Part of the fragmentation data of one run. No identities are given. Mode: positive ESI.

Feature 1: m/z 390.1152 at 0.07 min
peakList = [(124.121, 49), (188.903, 62), (267.000, 80), (269.014, 55), (283.030, 999), (285.045, 583), (303.329, 60)]

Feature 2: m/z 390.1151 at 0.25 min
peakList = [(90.080, 49), (184.961, 47), (267.000, 97), (267.035, 55), (269.013, 53), (283.031, 999), (285.047, 551), (301.044, 55)]

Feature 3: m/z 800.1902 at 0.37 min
peakList = [(143.060, 100), (144.068, 77), (145.077, 50), (171.055, 110), (190.003, 44), (207.975, 41), (219.008, 167), (232.986, 59), (235.002, 73), (244.984, 44), (248.981, 215), (316.023, 999), (334.033, 129), (342.002, 392), (360.013, 187), (371.044, 72), (389.056, 139), (403.032, 41), (472.053, 90), (486.071, 909), (500.085, 135)]

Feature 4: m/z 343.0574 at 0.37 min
peakList = [(60.081, 999), (171.055, 170), (199.087, 335)]

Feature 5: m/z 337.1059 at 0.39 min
peakList = [(171.056, 278), (172.059, 257), (303.325, 156), (337.107, 999)]

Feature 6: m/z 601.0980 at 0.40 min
peakList = [(59.031, 42), (145.076, 139), (159.999, 89), (171.055, 999), (175.973, 180), (219.158, 174), (303.316, 50), (308.963, 72), (315.124, 578), (494.669, 45), (501.783, 50)]

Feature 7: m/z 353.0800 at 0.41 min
peakList = [(60.081, 999), (61.085, 177), (71.880, 62), (172.060, 68), (216.051, 55), (217.800, 122), (217.826, 217), (231.054, 55), (238.943, 73), (303.334, 130)]

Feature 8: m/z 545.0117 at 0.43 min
peakList = [(111.840, 47), (122.043, 47), (175.972, 999), (178.024, 54), (303.336, 74), (344.235, 54), (408.003, 799), (429.984, 229)]

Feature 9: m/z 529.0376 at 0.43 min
peakList = [(159.998, 999), (217.032, 151), (295.012, 45), (303.324, 41), (392.029, 377), (414.010, 86), (529.037, 63)]

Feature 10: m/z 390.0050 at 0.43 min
peakList = [(55.019, 132), (60.082, 128), (195.972, 97), (213.983, 832), (251.998, 61), (292.988, 999), (310.999, 215), (390.005, 982)]

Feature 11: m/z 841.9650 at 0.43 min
peakList = [(96.859, 47), (144.004, 133), (157.138, 46), (159.998, 774), (219.164, 202), (231.209, 43), (250.946, 304), (289.971, 59), (301.958, 84), (303.314, 57), (315.950, 108), (329.953, 123), (331.969, 310), (345.967, 84), (347.963, 999), (364.046, 48), (374.419, 49), (385.978, 192), (387.904, 88), (419.889, 82), (443.972, 408), (499.560, 50), (499.911, 228), (517.918, 146), (557.989, 65)]

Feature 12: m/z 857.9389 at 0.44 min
peakList = [(62.932, 55), (144.151, 61), (159.999, 76), (171.055, 687), (172.059, 202), (174.103, 70), (175.972, 769), (266.920, 206), (286.080, 177), (303.348, 136), (347.942, 320), (363.936, 999), (401.952, 288), (420.164, 69), (459.945, 477), (515.880, 171), (573.962, 105)]

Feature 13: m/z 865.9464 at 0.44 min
peakList = [(159.998, 64), (175.972, 999), (363.934, 155), (459.942, 73), (467.954, 464), (637.909, 51), (653.899, 47)]

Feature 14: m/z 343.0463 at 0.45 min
peakList = [(55.019, 51), (58.066, 775), (59.074, 999), (60.081, 442), (147.055, 58), (171.055, 459), (197.071, 44), (199.087, 331), (204.966, 58), (219.167, 82), (229.962, 81), (283.972, 251), (301.983, 786)]

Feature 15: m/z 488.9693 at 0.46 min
peakList = [(120.964, 42), (144.003, 95), (145.076, 73), (147.091, 56), (159.998, 999), (171.056, 390), (249.939, 371), (278.942, 66), (303.340, 57), (306.962, 141), (319.153, 43), (330.959, 73), (374.947, 50)]

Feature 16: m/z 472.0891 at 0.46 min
peakList = [(57.071, 81), (74.097, 892), (217.948, 61), (283.973, 295), (301.983, 999), (390.024, 74), (391.033, 45)]

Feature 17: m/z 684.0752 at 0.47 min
peakList = [(171.055, 999), (219.029, 67), (286.083, 104), (301.983, 130)]

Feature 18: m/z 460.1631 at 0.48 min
peakList = [(60.081, 151), (159.998, 188), (171.055, 999), (175.972, 81), (216.973, 241), (303.329, 61), (345.134, 237), (392.028, 103), (460.160, 46)]

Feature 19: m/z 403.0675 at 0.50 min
peakList = [(57.071, 92), (74.097, 999), (301.984, 125), (385.035, 137), (388.012, 57)]

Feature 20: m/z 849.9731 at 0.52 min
peakList = [(159.998, 999), (218.850, 187), (218.872, 74), (331.969, 75), (347.962, 157), (374.028, 47), (396.116, 49), (411.907, 57), (443.972, 85), (447.061, 51), (447.137, 49), (451.980, 305), (637.926, 59)]

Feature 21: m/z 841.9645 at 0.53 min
peakList = [(54.925, 65), (124.078, 68), (144.003, 122), (159.999, 784), (250.946, 396), (258.941, 72), (267.760, 58), (301.959, 66), (303.343, 114), (315.951, 88), (329.953, 104), (331.969, 296), (347.963, 999), (385.978, 209), (387.902, 123), (419.888, 91), (443.970, 456), (497.750, 75), (498.652, 57), (499.908, 283), (517.923, 74), (557.992, 119)]

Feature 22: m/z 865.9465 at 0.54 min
peakList = [(54.049, 52), (96.069, 53), (125.048, 54), (156.958, 50), (175.972, 999), (189.011, 55), (219.076, 250), (275.160, 73), (280.275, 57), (341.227, 65), (363.936, 91), (467.957, 411), (768.860, 57)]

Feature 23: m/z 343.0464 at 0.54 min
peakList = [(58.066, 655), (59.074, 999), (60.082, 211), (147.055, 64), (171.055, 381), (199.087, 167), (204.968, 52), (205.973, 41), (216.937, 211), (229.962, 61), (283.972, 232), (301.983, 772), (303.335, 64)]

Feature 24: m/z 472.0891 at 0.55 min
peakList = [(57.071, 89), (74.097, 939), (217.935, 60), (229.962, 42), (283.973, 297), (301.983, 999), (325.000, 42)]

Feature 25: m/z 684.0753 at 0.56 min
peakList = [(138.043, 43), (171.055, 999), (219.163, 88), (219.188, 72), (283.972, 61), (286.083, 116), (301.984, 114), (303.334, 61)]

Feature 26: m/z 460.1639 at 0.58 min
peakList = [(147.092, 66), (159.997, 113), (171.055, 999), (212.126, 55), (218.199, 241), (301.261, 45), (303.323, 58), (345.133, 268), (378.664, 56), (386.075, 47), (392.028, 50), (460.165, 61)]

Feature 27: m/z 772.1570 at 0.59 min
peakList = [(217.982, 108), (218.008, 53), (219.066, 40), (293.121, 42), (385.032, 56), (388.010, 48), (390.027, 99), (391.034, 133), (472.055, 999)]

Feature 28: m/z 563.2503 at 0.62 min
peakList = [(132.003, 64), (149.030, 135), (191.041, 129), (276.093, 76), (293.120, 999)]

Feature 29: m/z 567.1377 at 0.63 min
peakList = [(132.003, 141), (149.030, 130), (159.998, 177), (191.041, 113), (206.088, 105), (218.055, 51), (276.092, 75), (293.120, 999), (315.102, 178), (452.110, 62)]

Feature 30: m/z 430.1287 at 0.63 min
peakList = [(132.003, 143), (149.030, 142), (159.999, 60), (191.040, 136), (206.088, 62), (276.092, 91), (293.119, 999), (315.102, 52)]

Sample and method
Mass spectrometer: Q Exactive HF
Preparation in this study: Mixture of known natural product standards analysed on a Q Exactive HF with DDA MS/MS or all-ion fragmentation.
Run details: run type: standard; method: data dependent acquisition MS/MS (DDA), Q Exactive HF; material: mixture of known natural products
Study: DDA MS/MS and AIF of a mixture of known Natural Products.
Tags: DDA, AIF, Natural Products
